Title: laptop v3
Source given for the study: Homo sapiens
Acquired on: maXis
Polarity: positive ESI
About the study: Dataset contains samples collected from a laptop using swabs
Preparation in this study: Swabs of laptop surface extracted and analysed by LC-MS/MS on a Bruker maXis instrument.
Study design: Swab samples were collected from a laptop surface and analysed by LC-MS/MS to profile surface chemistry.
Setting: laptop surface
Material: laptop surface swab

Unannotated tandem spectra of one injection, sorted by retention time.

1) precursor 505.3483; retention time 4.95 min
++++ above 70% of base peak: [505.3454]
+++ 30-70%: [503.3142]
++ 10-30%: [107.0864,277.2026,305.1785,319.1908,333.1731,333.2068,487.3402,502.3272]
+ below 10%: [127.0866,133.1040,159.1195,163.1107,174.1335,185.1362,303.1532,485.3162]

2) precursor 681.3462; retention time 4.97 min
++++ above 70% of base peak: [681.3440]
++ 10-30%: [211.0947,437.2150,493.2386]
+ below 10%: [107.0836,149.0923,181.1276,184.0808,219.1406,227.0643,227.1288,249.1205,361.2326,413.2152,494.2406,564.3719,678.3804,679.3252]

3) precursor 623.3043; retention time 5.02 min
++++ above 70% of base peak: [623.3041]
++ 10-30%: [125.0979,151.0698,163.1081,181.0832,191.1006,195.0975,209.0764,211.0894,227.1305,228.1294,432.2120,435.1984,437.2195,438.2095,620.3821,621.3490,621.3967]

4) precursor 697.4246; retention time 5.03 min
++++ above 70% of base peak: [697.4244]
+++ 30-70%: [695.3848]
++ 10-30%: [109.0638,115.9180,157.0944,163.1149,175.1120,177.1053,227.1204,245.0709,267.1225,381.2599,439.2321,441.2357,491.3163,509.3300,526.3110,535.2758]

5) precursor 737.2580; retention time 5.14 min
++++ above 70% of base peak: [737.2552]
+++ 30-70%: [357.2010,735.4712]
++ 10-30%: [117.0684,125.0928,149.0947,171.1064,184.0772,195.1182,205.0853,335.1381,355.1907,367.2414,393.2313,421.2094,428.2466,505.2995,735.4281]

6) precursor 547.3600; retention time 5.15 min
++++ above 70% of base peak: [547.3605]
++ 10-30%: [545.3431]
+ below 10%: [119.0847,163.0743,169.0107,193.1186,277.1740,373.2526,405.2628,429.2660,431.2711,447.2660,457.2825,471.2720,473.2697,529.3452,531.3766,545.4382]

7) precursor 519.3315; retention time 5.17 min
++++ above 70% of base peak: [519.3291]
+++ 30-70%: [517.3138]
++ 10-30%: [124.9984,133.1055,145.1069,184.0715,219.1773,261.1161,279.1659,317.1704,319.1898,335.2215,362.2292,377.2325,403.2457,419.2375,461.2876,517.3858]

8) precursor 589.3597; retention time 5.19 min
++++ above 70% of base peak: [587.3600]
+++ 30-70%: [107.0877,125.0947,175.0770,185.1182,189.0893,227.1236,241.1420,247.1337,307.1550,347.1776,375.2243,403.2465,411.2334,435.2451,529.3428,531.3307,571.3915]

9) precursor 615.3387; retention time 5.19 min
++++ above 70% of base peak: [547.3564,615.3449]
+++ 30-70%: [135.1181,161.0964,171.1039,227.1290,253.1461,317.1967,333.2016,371.1771,415.2363,419.2336,534.7520,548.3598,595.3172,613.3266,613.3684,613.4247]

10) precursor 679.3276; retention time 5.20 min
++++ above 70% of base peak: [679.3290]
++ 10-30%: [163.1107,184.0732,207.1032,227.1295,263.1189,265.1129,268.1517,281.1346,337.1725,379.2076,389.2017,397.2331,437.2113,491.2252,493.2253,676.3629,677.4089]

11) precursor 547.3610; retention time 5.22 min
++++ above 70% of base peak: [547.3610]
+++ 30-70%: [545.3420]
+ below 10%: [175.1243,249.1123,275.1526,280.1798,291.2125,293.1751,306.1785,333.2122,345.2072,347.2532,361.2363,362.2436,363.2131,405.2635,429.2546,431.2800]

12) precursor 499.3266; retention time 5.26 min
++++ above 70% of base peak: [91.0526,133.1032,191.0977,203.0681,291.1937,485.3285]
+++ 30-70%: [115.0590,119.0907,145.1006,177.0663,218.1175,226.1544,233.1086,259.1586,342.1747,347.1768,471.3303,479.2328]

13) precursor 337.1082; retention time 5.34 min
++++ above 70% of base peak: [337.1063]
++ 10-30%: [95.0479,105.0344,106.0357,117.0621,119.0931,124.0455,136.0890,145.1061,147.1147,151.0798,180.0024,227.1217,229.1550,230.1554,267.0235,280.1753,317.1745]

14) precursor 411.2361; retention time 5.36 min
++++ above 70% of base peak: [411.2317]
++ 10-30%: [119.0825,155.0527,202.1070,223.1269,235.1292,281.1447]
+ below 10%: [108.0167,121.1026,131.0468,137.0202,149.0508,186.1417,197.0802,207.1446,244.1290,352.1598,402.3947]

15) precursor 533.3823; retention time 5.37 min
++++ above 70% of base peak: [533.3803]
+++ 30-70%: [531.3647]
+ below 10%: [165.0901,175.0790,193.1179,208.1057,261.1132,307.1868,309.1707,317.1738,331.1853,333.2107,337.1093,391.2086,393.2163,417.2614,487.3292,530.3413]

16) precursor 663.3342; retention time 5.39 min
++++ above 70% of base peak: [663.3357]
+++ 30-70%: [249.1081]
++ 10-30%: [97.1020,125.0930,143.0838,187.1519,193.0793,209.1153,227.1319,267.1157,279.1577,437.2166,438.2115,462.2829,475.2244,661.3118,661.4007]
+ below 10%: [279.1256]

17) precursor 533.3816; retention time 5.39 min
++++ above 70% of base peak: [533.3812]
+++ 30-70%: [531.3622]
+ below 10%: [145.1102,177.1219,179.1066,191.1090,193.1254,208.1086,209.1175,211.0620,249.1428,260.0253,277.1821,337.1121,345.1954,417.2263,429.2985,513.3615]

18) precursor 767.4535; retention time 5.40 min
++++ above 70% of base peak: [767.4557]
++ 10-30%: [125.0935,153.0897,159.1082,171.1052,193.1176,211.0964,227.1603,249.1343,353.2242,354.2270,421.2285,423.2041,437.2165,579.3571,580.3500,764.4496,765.4326]

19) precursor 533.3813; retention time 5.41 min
++++ above 70% of base peak: [533.3792]
+++ 30-70%: [531.3632]
+ below 10%: [129.0488,147.1445,193.1232,204.1102,209.0457,221.1212,227.1314,267.1530,293.1352,375.2130,375.2463,415.2749,419.2273,449.2548,520.3320,530.3429]

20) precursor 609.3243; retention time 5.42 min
++++ above 70% of base peak: [609.3251]
+++ 30-70%: [421.2192]
++ 10-30%: [89.0544,105.0672,191.1032,211.0981,227.1280,249.1122,293.1673,337.1032,349.1887,399.2355,422.2242,437.1885,437.2223,463.2752,606.3575,607.3514]

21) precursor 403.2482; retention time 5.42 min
++++ above 70% of base peak: [403.2481]
++ 10-30%: [135.1019,208.1325,401.2479]
+ below 10%: [105.0692,134.0615,155.0813,163.1141,169.0701,171.1214,204.0789,219.0965,225.1120,227.0554,233.0357,264.1617,313.1815,325.9668]

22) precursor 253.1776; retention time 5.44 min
++++ above 70% of base peak: [149.0242]
++ 10-30%: [111.0443,121.0313,121.0392,183.0992]
+ below 10%: [85.9409,121.1392,122.0711,125.0261,125.8788,131.0944,150.0262,151.1040,153.0829,167.0826,197.0784,209.2010,223.1236]

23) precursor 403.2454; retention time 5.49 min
++++ above 70% of base peak: [403.2438]
+ below 10%: [92.8794,109.0648,124.0343,129.0738,139.0432,145.1055,162.9982,171.1007,199.0654,237.1119,244.1816,250.7848,286.6960,341.0761,386.2811,401.2430,401.2611]

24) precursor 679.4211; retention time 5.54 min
++++ above 70% of base peak: [679.4177]
+++ 30-70%: [491.3132,677.3658]
++ 10-30%: [145.1041,151.1088,153.0877,163.1193,179.0827,263.1545,337.1048,364.2176,366.1347,421.2224,450.2642,493.3135,676.4748,677.3879,677.4055]

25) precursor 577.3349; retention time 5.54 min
++++ above 70% of base peak: [275.1275,363.2066]
+++ 30-70%: [111.0831,167.0631,175.0662,195.0957,221.1112,261.1046,267.1537,277.1424,303.1617,335.1829,337.1908,361.1983,401.2100,503.3189,575.3185,575.3578]

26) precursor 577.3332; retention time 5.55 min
++++ above 70% of base peak: [275.1270]
+++ 30-70%: [107.0842,261.1404,337.1170,361.1953,363.2130,377.1967,575.3270,575.3428]
++ 10-30%: [165.0561,165.0889,193.1200,250.1448,261.1015,276.1272,375.2132,377.2287,403.2299]

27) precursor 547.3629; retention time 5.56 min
++++ above 70% of base peak: [547.3558]
+++ 30-70%: [545.3442]
++ 10-30%: [431.2749,447.2733]
+ below 10%: [193.1166,201.1608,259.1698,277.1761,329.1707,347.2281,349.1923,403.2430,432.2780,445.2877,461.2924,487.3109,489.3191,544.3254]

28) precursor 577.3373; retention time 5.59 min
++++ above 70% of base peak: [275.1258]
+++ 30-70%: [575.3290]
++ 10-30%: [149.0930,193.1237,219.0972,227.1256,249.1443,263.0698,267.1562,333.2017,335.2267,351.2308,361.1999,363.2127,404.2283,435.2351,461.2545,463.2840]

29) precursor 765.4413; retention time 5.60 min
++++ above 70% of base peak: [765.4373]
+++ 30-70%: [577.3340]
++ 10-30%: [171.1037,437.2088,468.2576,578.3510,579.3492,763.4336,763.4548]
+ below 10%: [125.0928,153.0957,155.1092,211.0938,212.0918,293.2084,449.2386,593.3341,751.4585]

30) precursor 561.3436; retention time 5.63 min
++++ above 70% of base peak: [345.2042]
+++ 30-70%: [359.2249,561.3411]
++ 10-30%: [191.1068,195.0936,275.1235,279.1568,321.1976,346.2053,347.2214,361.2321,363.2208,387.2082,388.2214,419.2220,421.2545,447.2686,559.3312]

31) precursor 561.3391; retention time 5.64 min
++++ above 70% of base peak: [345.2056,561.3315]
+++ 30-70%: [419.2424,559.3322]
++ 10-30%: [125.0960,191.1066,275.1261,277.1408,277.1762,347.2155,348.1890,359.2224,363.2069,388.2247,401.2320,403.2379,421.2479,447.2805]

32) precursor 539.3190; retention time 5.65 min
++++ above 70% of base peak: [539.3156]
++ 10-30%: [105.0733,109.1133,134.0684,145.1044,157.1012,183.1180,195.1209,199.1074,231.2181,293.2135,318.2657,333.1704,355.2431,359.2620,461.2873,525.3580,536.3761]

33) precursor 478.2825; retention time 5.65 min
++++ above 70% of base peak: [478.2842]
+++ 30-70%: [475.2997,476.3101]
++ 10-30%: [119.0474,123.0794,133.0991,166.0964,185.1444,186.1007,191.1363,249.1416,249.1939,271.1361,301.1128,307.0977,377.1979,413.1750,424.2827]

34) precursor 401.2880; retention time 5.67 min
++++ above 70% of base peak: [401.2891]
++ 10-30%: [164.0355,213.0610,283.2620,284.2607,399.2007]
+ below 10%: [116.0422,122.8787,125.0014,171.1370,188.0534,209.0411,222.1119,239.0539,242.7945,255.1553,342.3219,381.2288]

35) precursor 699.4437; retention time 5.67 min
++++ above 70% of base peak: [699.4426]
++ 10-30%: [697.4254]
+ below 10%: [151.1138,163.1115,171.1011,208.1096,211.1687,213.1210,245.1352,275.1248,277.2113,334.2252,419.2363,497.2869,511.3386,512.3422,681.4297,682.4322]

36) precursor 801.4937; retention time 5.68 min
++++ above 70% of base peak: [801.4920]
++ 10-30%: [135.0849,149.0953,181.1163,198.1303,199.0940,263.1307,279.1523,338.7260,348.2224,391.2364,431.2741,479.2627,487.3049,509.3322,543.3928,544.3807,797.4977]

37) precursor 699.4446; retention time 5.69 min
++++ above 70% of base peak: [699.4427]
++ 10-30%: [511.3332]
+ below 10%: [107.0850,179.0643,245.1518,251.1249,293.2151,294.2120,403.2347,403.2817,425.2130,512.3279,515.3340,602.3655,681.4050,681.4421,696.4500,697.4374]

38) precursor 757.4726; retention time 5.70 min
++++ above 70% of base peak: [757.4744]
++ 10-30%: [184.0753,201.1243,227.0612,227.1367,285.1190,315.1552,317.2130,321.1754,359.2054,411.2534,415.2562,617.3546,737.4517,753.5095,754.4429,755.4678]
+ below 10%: [153.0894]

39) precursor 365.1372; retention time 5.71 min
++++ above 70% of base peak: [365.1368]
++ 10-30%: [105.0326]
+ below 10%: [102.9300,109.0336,121.0649,135.0742,146.0916,184.0773,196.0024,200.1100,201.1440,203.1484,212.1593,262.0750,267.1629,284.1026,327.1671,363.2107]

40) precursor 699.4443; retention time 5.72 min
++++ above 70% of base peak: [699.4429]
++ 10-30%: [211.0929,213.1285,335.1774,365.1357,511.3411,697.4332]
+ below 10%: [135.1170,161.0909,358.2323,359.1803,359.2211,361.2350,461.2874,512.3456,538.3030,585.3628,696.4153]

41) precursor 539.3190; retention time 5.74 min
++++ above 70% of base peak: [539.3171]
+++ 30-70%: [537.3445]
++ 10-30%: [119.0866,125.0940,133.1001,157.0978,171.1032,178.1329,193.1232,224.1376,245.1364,267.1532,306.0894,365.8345,482.1232,485.2675,519.3201,537.2973]

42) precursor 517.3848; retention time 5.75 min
++++ above 70% of base peak: [517.3863]
+++ 30-70%: [515.3711]
++ 10-30%: [121.1020]
+ below 10%: [47.9440,107.0875,135.1181,155.0995,161.1300,174.1427,245.1301,277.1774,303.1949,335.1783,339.3118,403.2481,419.2813,514.3550,515.3010]

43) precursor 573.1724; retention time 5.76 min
++++ above 70% of base peak: [573.1699]
++ 10-30%: [193.1262,233.0788,381.0979,385.2341,571.3707,571.4018]
+ below 10%: [163.0768,171.0954,171.1156,173.1312,191.1060,261.1551,359.2016,365.1310,389.2220,429.2736,501.3267]

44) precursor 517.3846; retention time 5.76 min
++++ above 70% of base peak: [515.3747,517.3829]
++ 10-30%: [143.0861,184.0733,230.0947,249.1017,261.1111,264.1326,309.2038,375.2193,387.2520,514.3668,515.3074]
+ below 10%: [160.1169,245.1523,261.1778,307.1785,500.2878]

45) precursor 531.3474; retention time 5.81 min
++++ above 70% of base peak: [529.3514]
++ 10-30%: [163.0729,251.1217,262.2198,285.1660,333.2117,359.2280,414.2603,431.2628,513.3454,528.3358]
+ below 10%: [226.1245,321.2442,344.1933,413.2628,429.4632,493.3271,515.3716]

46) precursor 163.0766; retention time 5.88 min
++++ above 70% of base peak: [105.0349]
++ 10-30%: [53.9143,88.9625,117.0663,131.0456]
+ below 10%: [67.9603,91.0660,106.0336,120.0824,163.0744]

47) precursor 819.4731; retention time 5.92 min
++++ above 70% of base peak: [819.4688]
++ 10-30%: [147.1197,261.1058,276.1260,313.3002,320.2022,331.1787,347.0978,363.2381,365.1386,366.1436,401.1764,477.2839,516.3116,816.5793,817.4254,817.4719,817.5328]

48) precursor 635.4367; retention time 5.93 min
++++ above 70% of base peak: [365.1352]
++ 10-30%: [366.1386]
+ below 10%: [95.0904,107.0869,159.1207,163.0760,201.1628,207.0996,220.9047,225.1660,243.0956,278.1817,292.1490,293.2120,367.1394,433.3170,632.3579,633.3705]

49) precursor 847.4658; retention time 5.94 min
++++ above 70% of base peak: [847.4668]
++ 10-30%: [429.1747,591.2259,659.3619]
+ below 10%: [127.0406,184.0770,239.2371,347.0961,348.0953,365.1023,405.1393,430.1738,497.3048,592.2313,660.3638,685.4094,686.4126,844.5189]

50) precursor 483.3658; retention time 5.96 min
++++ above 70% of base peak: [313.2727,369.2376]
+++ 30-70%: [85.9834,107.0796,109.0336,124.9995,149.0967,151.1090,175.0744,195.0433,197.1372,211.1354,229.0525,281.1511,295.1236,297.1561,301.2042,337.2677]

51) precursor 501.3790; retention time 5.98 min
++++ above 70% of base peak: [245.1362]
+++ 30-70%: [133.1035,171.1058,313.2773,333.2120,485.3307]
++ 10-30%: [119.0902,126.0958,143.0903,159.1115,160.0845,209.0519,216.1228,217.1911,267.1601,331.1938,417.2195,499.3729]

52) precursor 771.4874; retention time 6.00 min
++++ above 70% of base peak: [771.4881]
+ below 10%: [109.0961,131.0833,151.1166,184.1046,197.0761,217.1940,227.1281,283.0135,289.1663,403.2719,404.2859,559.3210,685.3776,686.3865,767.5077,769.4692,769.5002]

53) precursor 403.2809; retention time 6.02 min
++++ above 70% of base peak: [403.2816]
++ 10-30%: [109.0232,123.0772,128.1087,135.1158,143.0838,148.1174,149.1331,152.8051,171.1423,179.1069,183.2096,197.1343,209.1407,219.1732,226.0977,265.1225,279.0511]

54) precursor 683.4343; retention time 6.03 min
++++ above 70% of base peak: [683.4341]
+ below 10%: [155.0737,183.0975,184.0734,199.0942,199.1495,200.0985,219.1055,227.1315,243.1147,403.2822,404.2928,597.3221,638.3439,651.4035,651.9335,680.4295,681.4224]

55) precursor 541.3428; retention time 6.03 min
++++ above 70% of base peak: [541.3444]
+++ 30-70%: [261.1096]
++ 10-30%: [262.1171,267.1577,301.1445,539.3480]
+ below 10%: [61.0508,125.0946,171.1024,227.1370,229.1477,265.1385,265.1725,302.1399,319.1832,375.2233,417.2561,538.3342]

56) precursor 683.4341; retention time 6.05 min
++++ above 70% of base peak: [683.4347]
++ 10-30%: [184.0745]
+ below 10%: [155.0710,173.0925,185.0758,191.1034,227.1274,301.1450,331.1660,404.2882,405.2682,407.2410,407.2688,597.3231,651.9235,680.4218,680.4574,681.4396]

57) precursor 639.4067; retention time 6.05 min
++++ above 70% of base peak: [639.4061]
+++ 30-70%: [184.0735,365.1339]
+ below 10%: [109.0978,111.0395,124.9994,127.0353,135.1180,171.0631,185.0729,211.1572,287.1450,303.1458,341.2068,365.1972,553.2969,637.3522,637.3836]

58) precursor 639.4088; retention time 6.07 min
++++ above 70% of base peak: [639.4068]
+++ 30-70%: [184.0730]
++ 10-30%: [365.1347]
+ below 10%: [93.0703,125.0010,137.1378,142.0634,145.0976,155.0677,156.0717,267.1687,331.1880,339.1506,341.2111,366.1440,553.2960,636.4161,637.4180]

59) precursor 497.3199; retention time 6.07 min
++++ above 70% of base peak: [497.3184]
+ below 10%: [107.0834,109.1020,174.1376,183.1153,183.1341,186.0301,201.1596,205.1227,217.1905,239.1799,273.2256,291.1877,295.2155,329.2021,382.3203,494.3039,495.3381]

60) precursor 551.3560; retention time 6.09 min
++++ above 70% of base peak: [551.3565]
++ 10-30%: [519.3366]
+ below 10%: [127.0358,155.0692,179.1035,199.0935,216.0997,231.1728,261.1257,277.1699,287.1487,303.1524,385.2402,425.2202,465.2555,466.2510,548.3592,549.3497]
